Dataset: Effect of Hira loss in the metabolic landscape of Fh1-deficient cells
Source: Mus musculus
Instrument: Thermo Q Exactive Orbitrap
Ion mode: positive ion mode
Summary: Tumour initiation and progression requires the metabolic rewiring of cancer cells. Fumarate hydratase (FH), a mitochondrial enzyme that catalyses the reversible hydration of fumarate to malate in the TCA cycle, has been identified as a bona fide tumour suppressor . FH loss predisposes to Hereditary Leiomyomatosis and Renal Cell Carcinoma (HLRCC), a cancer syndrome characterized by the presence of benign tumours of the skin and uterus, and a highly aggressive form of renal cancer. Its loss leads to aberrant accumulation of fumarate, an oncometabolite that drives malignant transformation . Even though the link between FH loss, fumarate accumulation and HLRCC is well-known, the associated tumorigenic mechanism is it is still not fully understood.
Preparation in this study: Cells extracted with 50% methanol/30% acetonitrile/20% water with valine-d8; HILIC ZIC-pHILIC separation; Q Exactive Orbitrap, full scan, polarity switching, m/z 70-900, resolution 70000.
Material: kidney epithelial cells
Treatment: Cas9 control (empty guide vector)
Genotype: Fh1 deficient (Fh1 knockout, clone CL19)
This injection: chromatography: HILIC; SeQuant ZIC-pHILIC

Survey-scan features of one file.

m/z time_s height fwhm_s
330.008 1254 2.0e6 384
146.980 1254 1.4e6 22
128.082 1254 3.8e5 57
259.190 1254 2.3e5 14
81.751 1254 2.0e5 386
82.250 1254 1.9e5 412
346.031 1255 9.8e5 272
177.054 1255 4.7e5 71
261.159 1255 4.2e5 40
331.201 1255 3.8e5 32
261.242 1255 2.6e5 11
399.144 1255 2.2e5 21
438.378 1255 1.9e5 14
358.050 1256 3.9e5 98
223.096 1256 3.3e5 49
212.071 1256 2.5e5 32
237.196 1256 2.3e5 29
313.191 1256 2.2e5 15
320.243 1256 2.1e5 24
578.273 1256 2.0e5 24
316.188 1256 2.0e5 20
328.201 1257 4.1e5 20
149.071 1257 4.0e5 75
394.352 1257 2.5e5 13
342.217 1257 2.4e5 18
199.108 1257 2.3e5 57
308.196 1257 2.2e5 34
161.096 1257 2.2e5 8
408.368 1257 2.2e5 11
264.253 1257 2.0e5 14
251.175 1258 3.3e5 46
247.226 1258 2.6e5 26
350.326 1258 2.2e5 7
190.050 1259 4.2e5 35
139.050 1259 3.0e5 34
251.054 1261 3.2e5 71
275.258 1261 3.2e5 44
208.169 1261 2.8e5 14
220.133 1261 2.2e5 31
292.284 1262 2.1e5 9
306.300 1262 1.9e5 16
388.226 1263 1.4e6 13
290.186 1263 4.2e5 15
205.086 1263 3.1e5 14
198.185 1263 2.6e5 40
258.279 1263 2.3e5 8
294.206 1263 2.0e5 14
279.159 1264 1.8e6 22
249.185 1264 3.9e5 13
356.279 1264 3.0e5 8
155.107 1264 2.1e5 13
149.023 1265 1.5e6 44
98.983 1265 7.3e5 185
272.258 1265 2.6e5 9
354.206 1265 2.4e5 19
155.081 1265 2.4e5 59
124.087 1266 2.1e6 11
202.180 1266 4.2e5 79
139.050 1266 3.2e5 6
172.133 1266 2.8e5 44
227.139 1266 2.3e5 16
209.069 1266 2.1e5 91
90.091 1268 1.4e6 39
88.076 1269 2.2e6 11
102.128 1269 1.0e6 164
200.201 1269 2.7e5 12
220.169 1270 9.7e5 14
391.284 1270 8.0e5 20
139.050 1270 2.9e5 5
226.180 1270 2.6e5 22
228.195 1271 3.8e5 38
230.140 1271 2.6e5 29
228.232 1271 2.4e5 13
538.162 1272 3.3e5 40
447.346 1274 2.0e5 19
536.165 1276 1.2e6 40
338.341 1276 3.3e5 13
419.315 1276 2.4e5 19
139.050 1277 2.7e5 14
680.479 1278 2.4e5 29
212.115 1278 2.1e5 37
611.184 1281 6.8e5 37
686.200 1281 5.0e5 42
612.181 1281 4.3e5 32
124.087 1283 2.2e6 8
88.076 1284 2.0e6 24
250.988 1284 5.4e5 34
404.186 1285 4.2e5 21
372.232 1285 2.3e5 13
613.181 1287 2.3e5 31
687.200 1288 2.2e5 41
610.183 1289 1.1e6 38
684.202 1289 1.1e6 42
103.955 1290 1.9e5 59
151.032 1291 1.4e6 29
212.078 1291 2.9e5 24
233.915 1291 2.2e5 58
685.202 1295 6.2e5 48
212.109 1296 4.3e5 89
139.050 1296 2.8e5 18
235.913 1296 2.0e5 42
832.239 1298 3.9e5 74
758.220 1301 6.2e5 55
834.237 1304 2.6e5 54
212.112 1305 2.8e5 31
145.985 1305 2.7e5 102
761.219 1305 2.1e5 35
445.666 1305 2.0e5 24
74.097 1310 1.0e6 6
760.219 1310 3.8e5 47
833.239 1314 3.1e5 65
212.077 1315 2.5e5 13
128.953 1321 4.5e5 171
88.076 1322 2.0e6 19
212.081 1322 4.1e5 27
88.076 1331 1.7e6 17
212.113 1334 1.9e5 15
79.021 1338 2.0e6 9
139.050 1341 3.4e5 70
242.284 1341 2.4e5 56
212.074 1344 2.1e5 27
88.076 1346 1.8e6 21
214.253 1347 3.7e5 52
90.091 1348 1.2e6 8
213.094 1350 7.0e5 89
79.021 1351 2.1e6 8
212.112 1351 2.2e5 21
212.085 1355 8.8e5 32
304.299 1361 6.5e5 33
228.268 1369 2.0e6 26
88.076 1392 1.8e6 33
90.091 1392 1.4e6 51
147.076 1392 2.0e5 25
406.202 1394 2.1e6 65
88.076 1400 1.7e6 8
187.225 1401 2.9e5 86
79.021 1402 2.1e6 6
186.222 1407 1.6e6 120
98.983 1408 4.2e5 6
212.078 1408 2.4e5 35
616.286 1415 2.5e5 105
90.091 1420 1.3e6 11
90.091 1428 1.4e6 11
212.087 1429 8.9e5 63
88.076 1436 2.0e6 26
271.165 1436 2.4e5 115
212.081 1441 4.5e5 34
90.091 1442 1.9e6 6
130.159 1442 1.1e6 52
213.094 1442 7.1e5 47
212.084 1446 1.1e6 104
79.021 1450 2.2e6 6
505.221 1455 2.1e5 14
79.021 1460 2.1e6 14
90.091 1461 1.7e6 25
79.021 1472 2.0e6 6
98.983 1472 4.2e5 5
88.076 1473 1.8e6 24
102.128 1493 9.8e5 57
